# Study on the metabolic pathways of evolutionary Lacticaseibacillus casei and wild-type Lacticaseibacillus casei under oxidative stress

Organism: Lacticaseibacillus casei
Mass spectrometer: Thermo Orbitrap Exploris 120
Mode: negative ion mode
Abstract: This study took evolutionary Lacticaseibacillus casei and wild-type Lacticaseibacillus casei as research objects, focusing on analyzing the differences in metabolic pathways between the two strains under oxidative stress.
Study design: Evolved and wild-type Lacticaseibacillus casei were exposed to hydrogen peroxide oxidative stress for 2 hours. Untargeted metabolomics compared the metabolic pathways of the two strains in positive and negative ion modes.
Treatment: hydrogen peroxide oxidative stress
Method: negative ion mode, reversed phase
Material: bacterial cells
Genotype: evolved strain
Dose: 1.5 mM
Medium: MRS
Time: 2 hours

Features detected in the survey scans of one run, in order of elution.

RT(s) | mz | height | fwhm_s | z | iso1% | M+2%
271 | 96.9696 | 6.9e5 | 2 | - | - | -
271 | 341.0733 | 6.7e5 | 3 | 1 | 16 | 10
271 | 183.0047 | 6.2e5 | 3 | - | - | -
271 | 464.3019 | 1.3e6 | 2 | 1 | 30 | 6
271 | 101.0244 | 1.2e6 | 13 | - | - | -
271 | 88.0040 | 5.6e5 | 2 | - | - | -
271 | 283.0759 | 5.2e5 | 2 | - | - | -
272 | 251.0960 | 1.9e6 | 3 | 1 | 13 | 5
272 | 355.2714 | 1.1e6 | 2 | 1 | 21 | -
272 | 227.1290 | 6.6e5 | 3 | 1 | 16 | -
273 | 957.5066 | 4.5e5 | 3 | 1 | 57 | 23
273 | 327.2178 | 1.1e6 | 5 | 1 | 21 | -
274 | 115.9207 | 1.2e6 | 6 | - | - | -
274 | 282.1136 | 8.5e5 | 2 | 1 | 19 | -
274 | 358.1659 | 5.1e5 | 2 | 1 | 25 | -
275 | 134.8947 | 3.4e6 | 7 | - | - | -
275 | 91.0037 | 1.4e6 | 9 | - | - | -
275 | 101.9338 | 1.3e6 | 11 | - | - | -
276 | 941.5115 | 3.4e6 | 2 | 1 | 57 | 18
276 | 977.4884 | 1.6e6 | 3 | 1 | 56 | 46
277 | 117.9287 | 2.9e6 | 11 | - | - | -
277 | 231.9317 | 1.1e6 | 72 | - | - | -
277 | 88.0040 | 5.4e5 | 10 | - | - | -
277 | 112.9858 | 1.9e6 | 2 | - | - | -
277 | 229.1445 | 8.0e5 | 2 | 1 | 15 | -
278 | 118.9269 | 7.7e5 | 3 | - | - | -
278 | 87.0087 | 3.2e6 | 3 | - | - | -
278 | 98.9391 | 6.9e5 | 11 | - | - | -
278 | 96.9696 | 6.7e5 | 4 | - | - | -
279 | 101.9337 | 1.6e6 | 2 | - | - | -
279 | 246.9811 | 3.1e6 | 4 | 1 | 6 | 4
279 | 96.9696 | 6.4e5 | 2 | - | - | -
279 | 375.1840 | 5.6e5 | 4 | 1 | 21 | -
280 | 303.0066 | 1.1e6 | 2 | 1 | 13 | 26
281 | 257.1507 | 1.0e6 | 3 | 1 | 16 | -
281 | 134.8946 | 3.3e6 | 4 | - | - | -
281 | 87.0087 | 3.0e6 | 1 | - | - | -
281 | 101.9337 | 1.8e6 | 3 | - | - | -
281 | 957.5065 | 2.7e6 | 2 | 1 | 52 | 17
281 | 911.5011 | 2.4e6 | 2 | 1 | 57 | 19
281 | 118.9269 | 9.2e5 | 3 | - | - | -
281 | 947.4778 | 7.4e5 | 2 | 1 | 52 | 47
281 | 101.9340 | 1.7e6 | 2 | - | - | -
282 | 115.9207 | 1.7e6 | 9 | - | - | -
282 | 251.1290 | 4.2e5 | 2 | - | - | -
282 | 795.4541 | 1.9e6 | 2 | 1 | 41 | 14
282 | 228.1242 | 1.2e6 | 3 | 1 | 15 | -
282 | 132.9234 | 4.3e5 | 14 | - | - | -
283 | 96.9696 | 6.3e5 | 4 | - | - | -
283 | 262.1450 | 7.5e5 | 2 | 1 | 15 | -
283 | 262.1086 | 7.7e5 | 3 | 1 | 15 | -
284 | 291.1352 | 5.5e5 | 2 | 1 | 18 | -
285 | 101.0244 | 1.1e6 | 6 | - | - | -
285 | 131.0350 | 5.3e5 | 41 | - | - | -
285 | 353.2334 | 5.3e5 | 2 | 1 | 22 | -
285 | 75.0088 | 2.9e6 | 4 | - | - | -
285 | 118.9269 | 1.2e6 | 4 | - | - | -
285 | 101.9338 | 2.1e6 | 3 | - | - | -
285 | 339.1999 | 5.6e5 | 42 | - | - | -
286 | 498.2900 | 5.1e5 | 4 | - | - | -
286 | 443.2570 | 4.5e5 | 2 | 1 | 25 | 25
286 | 98.9392 | 9.4e5 | 8 | - | - | -
286 | 407.2802 | 4.4e5 | 2 | 1 | 26 | -
286 | 118.9269 | 1.1e6 | 2 | - | - | -
286 | 765.4437 | 7.4e5 | 2 | 1 | 50 | 14
286 | 237.1134 | 4.6e5 | 2 | - | - | -
286 | 394.9422 | 1.9e6 | 2 | 1 | 16 | -
286 | 289.0694 | 4.8e5 | 3 | 1 | 22 | -
286 | 369.0125 | 4.4e5 | 3 | 1 | 20 | 52
287 | 321.0073 | 6.4e5 | 3 | 1 | 18 | -
287 | 115.9208 | 2.0e6 | 4 | - | - | -
287 | 96.9696 | 6.5e5 | 4 | - | - | -
287 | 259.1916 | 4.7e5 | 3 | 1 | 21 | -
288 | 118.9269 | 1.3e6 | 6 | - | - | -
288 | 275.0414 | 1.8e6 | 2 | 1 | 14 | -
288 | 985.5020 | 5.2e5 | 2 | 1 | 68 | -
288 | 118.9328 | 4.4e5 | 8 | - | - | -
288 | 337.9547 | 5.5e5 | 4 | 1 | 13 | -
288 | 335.9577 | 5.4e5 | 4 | - | - | -
289 | 75.0088 | 2.8e6 | 2 | - | - | -
289 | 88.0040 | 5.8e5 | 9 | - | - | -
289 | 87.0088 | 2.8e6 | 4 | - | - | -
289 | 101.9338 | 2.5e6 | 2 | - | - | -
289 | 214.0875 | 1.1e6 | 2 | 1 | 14 | -
289 | 128.0353 | 9.8e5 | 21 | - | - | -
290 | 243.1603 | 3.2e6 | 2 | 1 | 14 | -
290 | 311.2229 | 3.0e6 | 5 | 1 | 21 | -
290 | 75.0089 | 2.7e6 | 2 | - | - | -
290 | 148.9188 | 4.9e5 | 79 | - | - | -
290 | 115.9208 | 2.2e6 | 6 | - | - | -
290 | 383.3028 | 1.1e6 | 2 | 1 | 22 | -
291 | 193.0871 | 1.2e6 | 2 | 1 | 11 | -
292 | 180.1031 | 1.0e6 | 2 | 1 | 14 | -
292 | 113.0244 | 7.1e5 | 4 | - | - | -
293 | 101.9338 | 2.5e6 | 3 | - | - | -
293 | 129.0194 | 7.4e5 | 10 | - | - | -
293 | 101.0244 | 1.1e6 | 8 | - | - | -
293 | 237.1133 | 1.1e6 | 3 | 1 | 14 | -
293 | 118.9327 | 4.5e5 | 3 | - | - | -
294 | 75.0088 | 2.7e6 | 4 | - | - | -
294 | 129.0557 | 8.0e5 | 8 | - | - | -
294 | 117.0193 | 8.0e5 | 2 | - | - | -
294 | 102.9336 | 6.0e5 | 73 | - | - | -
294 | 453.2859 | 1.5e6 | 2 | 1 | 33 | 7
294 | 407.2804 | 1.0e6 | 2 | 1 | 25 | -
295 | 276.1243 | 6.1e5 | 2 | 1 | 14 | -
295 | 101.9338 | 2.7e6 | 2 | - | - | -
295 | 242.1399 | 1.1e6 | 3 | 1 | 13 | -
295 | 117.0193 | 8.6e5 | 18 | - | - | -
295 | 309.1743 | 7.8e5 | 10 | - | - | -
295 | 118.9327 | 5.4e5 | 4 | - | - | -
296 | 87.0087 | 2.7e6 | 2 | - | - | -
296 | 98.9392 | 1.3e6 | 10 | - | - | -
296 | 101.9337 | 3.1e6 | 5 | - | - | -
296 | 114.9341 | 2.5e6 | 19 | - | - | -
296 | 115.9207 | 2.4e6 | 3 | 1 | 13 | -
296 | 253.1446 | 5.1e5 | 2 | - | - | -
296 | 118.9269 | 1.4e6 | 4 | - | - | -
296 | 469.2574 | 1.0e6 | 56 | - | - | -
297 | 311.1688 | 1.8e6 | 19 | 1 | 18 | -
297 | 177.0922 | 1.3e6 | 2 | 1 | 9 | -
297 | 115.9207 | 2.2e6 | 1 | - | - | -
298 | 437.2908 | 1.3e6 | 2 | 1 | 32 | -
298 | 132.9235 | 6.3e5 | 15 | - | - | -
298 | 118.9269 | 1.5e6 | 1 | - | - | -
298 | 114.9341 | 2.7e6 | 5 | - | - | -
298 | 87.0087 | 2.8e6 | 52 | - | - | -
298 | 413.1636 | 1.1e6 | 4 | 1 | 38 | 18
298 | 381.2259 | 7.8e5 | 4 | 1 | 22 | -
299 | 349.2150 | 1.5e6 | 4 | 1 | 24 | 35
299 | 113.0244 | 6.7e5 | 2 | - | - | -
299 | 461.1690 | 6.1e5 | 4 | - | - | -
299 | 112.9993 | 5.7e5 | 76 | - | - | -
299 | 119.0350 | 5.3e5 | 74 | - | - | -
299 | 455.2416 | 4.4e5 | 48 | - | - | -
300 | 75.0087 | 2.6e6 | 3 | - | - | -
300 | 309.2072 | 1.1e6 | 7 | - | - | -
300 | 329.2334 | 2.5e6 | 3 | 1 | 20 | -
300 | 448.3069 | 5.6e5 | 2 | - | - | -
301 | 101.0244 | 1.1e6 | 8 | 1 | 8 | -
302 | 118.9327 | 4.8e5 | 3 | - | - | -
302 | 98.9391 | 1.3e6 | 2 | - | - | -
303 | 91.0036 | 1.0e6 | 1 | - | - | -
303 | 485.2823 | 9.5e5 | 44 | - | - | -
303 | 236.1055 | 5.4e5 | 3 | - | - | -
303 | 221.1549 | 4.4e5 | 2 | - | - | -
303 | 113.0244 | 6.7e5 | 64 | - | - | -
305 | 118.9327 | 5.8e5 | 5 | - | - | -
305 | 101.9337 | 3.3e6 | 8 | - | - | -
305 | 114.9341 | 2.6e6 | 5 | - | - | -
305 | 98.9391 | 1.4e6 | 1 | - | - | -
305 | 129.0193 | 7.2e5 | 5 | - | - | -
306 | 91.0037 | 1.1e6 | 18 | - | - | -
307 | 98.9391 | 1.5e6 | 5 | - | - | -
307 | 88.0040 | 5.8e5 | 8 | - | - | -
307 | 539.2993 | 6.0e5 | 35 | - | - | -
307 | 96.9696 | 4.9e5 | 12 | - | - | -
309 | 101.9337 | 3.3e6 | 5 | - | - | -
309 | 645.3260 | 2.2e6 | 40 | - | - | -
310 | 646.3295 | 7.2e5 | 41 | 1 | 28 | -
310 | 217.8539 | 2.2e6 | 62 | - | - | -
310 | 309.1710 | 4.5e5 | 6 | 1 | 25 | -
310 | 118.9327 | 5.7e5 | 6 | - | - | -
311 | 101.0244 | 9.4e5 | 41 | - | - | -
311 | 327.2178 | 5.6e5 | 10 | 1 | 22 | -
311 | 75.0087 | 2.4e6 | 11 | 1 | 4 | -
311 | 793.4014 | 6.2e5 | 3 | 1 | 47 | 19
311 | 420.2503 | 2.0e6 | 2 | 1 | 29 | 6
311 | 234.8199 | 1.4e6 | 59 | - | - | -
311 | 431.1839 | 4.5e5 | 2 | 1 | 17 | -
311 | 374.2446 | 4.5e5 | 2 | - | - | -
312 | 492.1809 | 6.6e5 | 2 | 1 | 26 | -
312 | 345.2280 | 2.1e6 | 3 | - | - | -
312 | 118.9269 | 1.5e6 | 4 | 1 | 5 | -
312 | 214.8594 | 1.0e6 | 61 | - | - | -
312 | 291.1966 | 4.8e5 | 3 | - | - | -
313 | 114.9341 | 2.8e6 | 8 | - | - | -
313 | 309.2072 | 1.3e6 | 3 | 1 | 21 | -
313 | 299.7764 | 4.7e5 | 49 | - | - | -
313 | 346.2315 | 5.0e5 | 3 | - | - | -
314 | 129.0557 | 6.7e5 | 18 | - | - | -
314 | 239.1289 | 1.8e6 | 2 | 1 | 15 | -
314 | 118.9269 | 1.5e6 | 1 | - | - | -
315 | 98.9391 | 1.7e6 | 6 | - | - | -
315 | 349.2149 | 1.4e6 | 5 | 1 | 23 | 26
315 | 132.9234 | 7.9e5 | 14 | - | - | -
315 | 413.1635 | 8.8e5 | 3 | 1 | 30 | 50
315 | 381.2257 | 9.5e5 | 3 | 1 | 20 | -
316 | 118.9269 | 1.6e6 | 2 | - | - | -
316 | 295.7364 | 9.3e5 | 55 | - | - | -
316 | 100.9364 | 6.7e5 | 3 | - | - | -
316 | 128.0353 | 9.2e5 | 31 | - | - | -
317 | 329.2334 | 1.0e6 | 7 | 1 | 22 | -
317 | 118.9327 | 5.4e5 | 7 | - | - | -
317 | 194.0822 | 6.4e5 | 2 | - | - | -
318 | 98.9391 | 1.8e6 | 4 | - | - | -
318 | 118.9269 | 1.5e6 | 2 | - | - | -
318 | 117.0194 | 7.8e5 | 80 | - | - | -
318 | 631.3852 | 4.4e5 | 3 | 1 | 52 | -
319 | 215.1653 | 1.1e6 | 2 | 1 | 13 | -
319 | 253.7939 | 4.7e5 | 60 | - | - | -
319 | 327.2177 | 4.6e5 | 5 | - | - | -
320 | 309.2072 | 1.5e6 | 5 | 1 | 21 | -
320 | 208.8249 | 5.8e5 | 74 | - | - | -
320 | 368.9765 | 5.1e5 | 6 | - | - | -
320 | 118.9269 | 1.6e6 | 2 | - | - | -
321 | 412.9664 | 9.8e5 | 6 | 1 | 13 | -
321 | 75.0087 | 2.1e6 | 11 | - | - | -
321 | 199.8511 | 1.1e6 | 57 | - | - | -
321 | 194.9244 | 4.9e5 | 75 | - | - | -
322 | 132.9234 | 9.1e5 | 11 | - | - | -
322 | 356.1604 | 7.1e5 | 8 | - | - | -
322 | 340.8597 | 4.6e5 | 16 | - | - | -
322 | 279.7672 | 8.7e5 | 75 | - | - | -
322 | 384.1609 | 5.9e5 | 11 | - | - | -
323 | 91.0037 | 8.4e5 | 6 | - | - | -
323 | 114.9341 | 3.0e6 | 6 | - | - | -
323 | 118.9269 | 1.5e6 | 2 | 1 | 5 | -
323 | 174.8639 | 8.2e5 | 44 | - | - | -
323 | 96.9696 | 4.5e5 | 35 | - | - | -
323 | 241.7934 | 5.3e5 | 52 | - | - | -
324 | 416.0746 | 6.0e5 | 9 | 1 | 23 | 99
324 | 374.1321 | 1.5e6 | 9 | 1 | 28 | 34
324 | 279.1602 | 1.2e6 | 2 | 1 | 15 | -
324 | 355.1581 | 3.2e6 | 8 | - | - | -
324 | 339.1663 | 1.5e6 | 2 | 1 | 22 | 7
324 | 293.1611 | 4.8e5 | 2 | - | - | -
324 | 318.7788 | 4.8e5 | 52 | - | - | -
324 | 329.1377 | 4.6e5 | 2 | - | - | -
324 | 315.2541 | 2.8e6 | 3 | 1 | 18 | -
325 | 114.9341 | 2.7e6 | 3 | - | - | -
325 | 98.9392 | 2.2e6 | 7 | - | - | -
325 | 192.9289 | 1.2e6 | 85 | - | - | -
325 | 277.7702 | 9.2e5 | 72 | - | - | -
325 | 118.9327 | 5.5e5 | 6 | - | - | -
325 | 218.8529 | 9.0e5 | 59 | - | - | -
325 | 100.9363 | 8.2e5 | 2 | - | - | -
326 | 517.1255 | 5.0e5 | 3 | - | - | -
326 | 353.2003 | 4.2e5 | 11 | - | - | -
326 | 437.2909 | 2.4e6 | 2 | 1 | 27 | 4
326 | 88.0040 | 5.6e5 | 42 | - | - | -
327 | 118.9269 | 1.4e6 | 1 | - | - | -
328 | 236.8171 | 4.9e5 | 41 | - | - | -
328 | 116.9340 | 4.4e5 | 36 | - | - | -
328 | 114.9341 | 2.8e6 | 7 | - | - | -
329 | 118.9269 | 1.5e6 | 5 | 1 | 6 | -
329 | 316.7789 | 8.6e5 | 58 | - | - | -
329 | 297.7333 | 1.0e6 | 54 | - | - | -
329 | 581.1382 | 1.6e6 | 5 | 1 | 24 | -
329 | 923.5059 | 6.3e5 | 53 | - | - | -
330 | 351.2307 | 1.7e6 | 2 | 1 | 21 | 31
330 | 383.2415 | 1.0e6 | 2 | 1 | 22 | -
330 | 415.1793 | 8.0e5 | 2 | 1 | 25 | 29
330 | 116.9326 | 8.5e5 | 6 | - | - | -
331 | 272.0931 | 5.2e5 | 2 | 1 | 20 | -
331 | 98.9392 | 2.2e6 | 6 | - | - | -
331 | 132.9235 | 9.8e5 | 4 | - | - | -
331 | 299.7304 | 5.6e5 | 47 | - | - | -
332 | 91.0037 | 8.1e5 | 13 | - | - | -
332 | 327.2543 | 1.2e6 | 4 | 1 | 24 | -
332 | 118.9328 | 5.7e5 | 39 | - | - | -
332 | 309.2073 | 7.3e5 | 5 | 1 | 20 | -
333 | 645.1507 | 2.7e6 | 3 | 1 | 23 | -
333 | 745.0761 | 1.0e6 | 4 | 1 | 34 | -
333 | 717.0811 | 9.4e5 | 4 | 1 | 30 | -
333 | 635.1220 | 6.1e5 | 3 | 1 | 25 | 53
333 | 295.1404 | 2.3e6 | 2 | 1 | 12 | 7
333 | 132.9234 | 9.3e5 | 3 | - | - | -
333 | 285.1116 | 9.1e5 | 2 | - | - | -
333 | 349.0599 | 7.9e5 | 2 | 1 | 23 | -
333 | 249.1349 | 6.1e5 | 2 | - | - | -
333 | 373.9996 | 5.2e5 | 2 | - | - | -
334 | 597.1330 | 9.7e5 | 3 | 1 | 22 | -
335 | 355.2489 | 3.5e6 | 4 | 1 | 23 | 4
335 | 809.0883 | 2.9e6 | 4 | 1 | 37 | -
335 | 98.9392 | 2.3e6 | 4 | - | - | -
335 | 781.0936 | 9.0e5 | 3 | 1 | 35 | -
336 | 709.1632 | 1.7e6 | 4 | 1 | 31 | -
336 | 118.9269 | 1.4e6 | 2 | - | - | -
336 | 132.9235 | 9.1e5 | 29 | - | - | -
336 | 407.2475 | 7.7e5 | 12 | 1 | 31 | -
336 | 128.0353 | 7.7e5 | 4 | - | - | -
337 | 661.1456 | 1.1e6 | 2 | 1 | 29 | -
337 | 100.9365 | 5.9e5 | 1 | - | - | -
337 | 761.0704 | 5.6e5 | 3 | 1 | 54 | -
338 | 118.9269 | 1.4e6 | 5 | - | - | -
338 | 773.1757 | 1.5e6 | 4 | 1 | 25 | -
338 | 845.1060 | 8.0e5 | 5 | 1 | 40 | -
338 | 128.0353 | 7.3e5 | 3 | - | - | -
339 | 98.9391 | 2.4e6 | 4 | - | - | -
339 | 825.0833 | 1.1e6 | 2 | 1 | 38 | -
339 | 725.1581 | 7.9e5 | 3 | 1 | 26 | -
340 | 75.0087 | 1.6e6 | 1 | - | - | -
340 | 128.0353 | 7.8e5 | 15 | - | - | -
340 | 909.1182 | 7.3e5 | 10 | 1 | 47 | 15
341 | 116.9212 | 4.9e5 | 5 | - | - | -
342 | 889.0956 | 1.3e6 | 2 | 1 | 40 | 14
342 | 540.3304 | 8.2e5 | 3 | 1 | 28 | -
342 | 789.1701 | 5.5e5 | 3 | 1 | 34 | -
342 | 239.0673 | 1.3e6 | 3 | - | - | -
342 | 118.9269 | 1.3e6 | 2 | - | - | -
343 | 973.1311 | 5.8e5 | 11 | - | - | -
343 | 293.2123 | 2.7e6 | 3 | 1 | 19 | -
343 | 128.9285 | 5.2e5 | 36 | - | - | -
343 | 311.2228 | 2.5e6 | 5 | 1 | 24 | -
343 | 953.1081 | 1.2e6 | 2 | 1 | 39 | -
344 | 98.9391 | 2.4e6 | 5 | - | - | -
345 | 283.1703 | 6.1e5 | 3 | 1 | 19 | -
345 | 677.4763 | 5.1e5 | 97 | - | - | -
346 | 91.0037 | 7.2e5 | 17 | - | - | -
346 | 339.2539 | 3.2e6 | 3 | 1 | 23 | -
346 | 383.2803 | 2.7e6 | 2 | 1 | 24 | -
346 | 427.3064 | 1.6e6 | 3 | 1 | 28 | -
346 | 515.3593 | 5.1e5 | 3 | 1 | 31 | -
347 | 471.3329 | 9.1e5 | 3 | 1 | 37 | -
347 | 205.8397 | 5.6e5 | 40 | - | - | -
347 | 725.1579 | 4.7e5 | 4 | 1 | 28 | -
347 | 837.1879 | 1.6e6 | 5 | 1 | 29 | -
347 | 400.1478 | 1.0e6 | 5 | 1 | 33 | -
347 | 116.9211 | 4.2e5 | 6 | - | - | -
347 | 355.2277 | 1.2e6 | 2 | 1 | 23 | -
347 | 207.8368 | 5.4e5 | 40 | - | - | -
347 | 827.1593 | 4.5e5 | 5 | 1 | 41 | 45
347 | 146.9386 | 4.4e5 | 80 | - | - | -
348 | 233.1548 | 3.2e6 | 2 | 1 | 18 | -
348 | 444.0871 | 9.3e5 | 4 | 1 | 21 | 27
348 | 725.3970 | 7.9e5 | 2 | 1 | 36 | -
348 | 381.1738 | 1.8e6 | 6 | 1 | 28 | -
348 | 901.2005 | 1.6e6 | 4 | 1 | 35 | -
348 | 716.5246 | 9.2e5 | 118 | - | - | -
348 | 554.3185 | 7.6e5 | 52 | - | - | -
348 | 891.1715 | 5.9e5 | 4 | 1 | 37 | 33
348 | 196.8114 | 5.2e5 | 43 | - | - | -
348 | 789.1705 | 4.5e5 | 4 | 1 | 43 | -
348 | 402.1445 | 4.4e5 | 4 | - | - | -
348 | 410.1764 | 4.3e5 | 5 | 1 | 41 | -
348 | 98.9392 | 2.7e6 | 4 | - | - | -
348 | 75.0087 | 1.7e6 | 4 | - | - | -
348 | 442.0903 | 1.0e6 | 4 | - | - | -
348 | 198.8084 | 6.6e5 | 48 | - | - | -
348 | 889.0960 | 6.5e5 | 3 | 1 | 41 | -
349 | 243.1967 | 1.5e6 | 2 | 1 | 16 | -
349 | 193.8156 | 1.4e6 | 47 | - | - | -
349 | 182.9887 | 9.8e5 | 107 | - | - | -
349 | 357.2646 | 8.0e5 | 2 | - | - | -
349 | 965.2129 | 1.3e6 | 4 | - | - | -
349 | 190.9285 | 6.5e5 | 83 | - | - | -
349 | 853.1830 | 4.3e5 | 3 | - | - | -
350 | 953.1084 | 8.0e5 | 4 | 1 | 40 | -
350 | 955.1839 | 4.9e5 | 4 | 1 | 44 | 35
350 | 98.9392 | 2.7e6 | 4 | - | - | -
350 | 966.2162 | 4.5e5 | 4 | - | - | -
351 | 115.9207 | 2.6e6 | 1 | - | - | -
351 | 917.1950 | 4.2e5 | 3 | - | - | -
351 | 553.3150 | 2.2e6 | 62 | - | - | -
351 | 293.1789 | 1.9e6 | 21 | - | - | -
352 | 297.2436 | 1.1e6 | 6 | 1 | 24 | -
352 | 457.2116 | 7.5e5 | 2 | 1 | 35 | -
352 | 100.9370 | 7.5e5 | 19 | - | - | -
352 | 574.0451 | 4.3e5 | 2 | 1 | 26 | 46
352 | 326.1877 | 5.2e5 | 27 | - | - | -
353 | 384.1817 | 4.4e5 | 3 | - | - | -
354 | 257.8467 | 4.6e5 | 93 | - | - | -
355 | 87.0087 | 1.3e6 | 15 | - | - | -
355 | 102.9325 | 1.3e6 | 1 | - | - | -
356 | 325.1844 | 2.2e6 | 29 | - | - | -
356 | 313.2386 | 1.1e6 | 3 | 1 | 18 | -
356 | 314.1400 | 8.0e5 | 3 | - | - | -
356 | 748.5222 | 4.8e5 | 117 | - | - | -
357 | 102.9325 | 1.2e6 | 2 | - | - | -
357 | 269.2123 | 1.6e6 | 2 | 1 | 17 | -
357 | 75.0087 | 1.5e6 | 5 | - | - | -
358 | 98.9392 | 2.8e6 | 6 | - | - | -
358 | 115.9207 | 2.2e6 | 2 | - | - | -
358 | 747.5186 | 1.0e6 | 122 | - | - | -
359 | 295.2280 | 6.3e5 | 4 | 1 | 17 | -
360 | 509.2887 | 7.7e5 | 65 | - | - | -
361 | 145.9236 | 3.5e6 | 45 | - | - | -
361 | 115.9207 | 3.1e6 | 3 | - | - | -
361 | 102.9319 | 2.0e6 | 10 | - | - | -
361 | 473.2828 | 1.8e6 | 27 | 1 | 31 | 7
361 | 128.0353 | 7.4e5 | 21 | - | - | -
361 | 119.9076 | 5.8e5 | 11 | - | - | -
361 | 773.5342 | 5.7e5 | 114 | - | - | -
361 | 163.8974 | 5.2e5 | 7 | - | - | -
362 | 128.9285 | 7.1e5 | 17 | - | - | -
363 | 100.9292 | 5.2e5 | 10 | - | - | -
363 | 436.0667 | 9.5e5 | 2 | 1 | 17 | 61
363 | 474.0405 | 7.4e5 | 2 | 1 | 29 | 23
363 | 411.1269 | 6.4e5 | 2 | 1 | 31 | -
363 | 472.0433 | 6.1e5 | 2 | 1 | 32 | -
364 | 537.3284 | 6.6e5 | 3 | 1 | 33 | -
365 | 347.1713 | 1.2e6 | 2 | 1 | 20 | -
365 | 337.1428 | 4.9e5 | 2 | - | - | -
365 | 100.9296 | 4.9e5 | 5 | - | - | -
366 | 297.1861 | 6.1e5 | 2 | 1 | 22 | -
367 | 115.9207 | 2.0e6 | 3 | - | - | -
368 | 442.2961 | 5.6e5 | 2 | 1 | 36 | -
368 | 249.1496 | 1.2e6 | 2 | 1 | 17 | -
368 | 333.2200 | 7.0e5 | 4 | 1 | 22 | 30
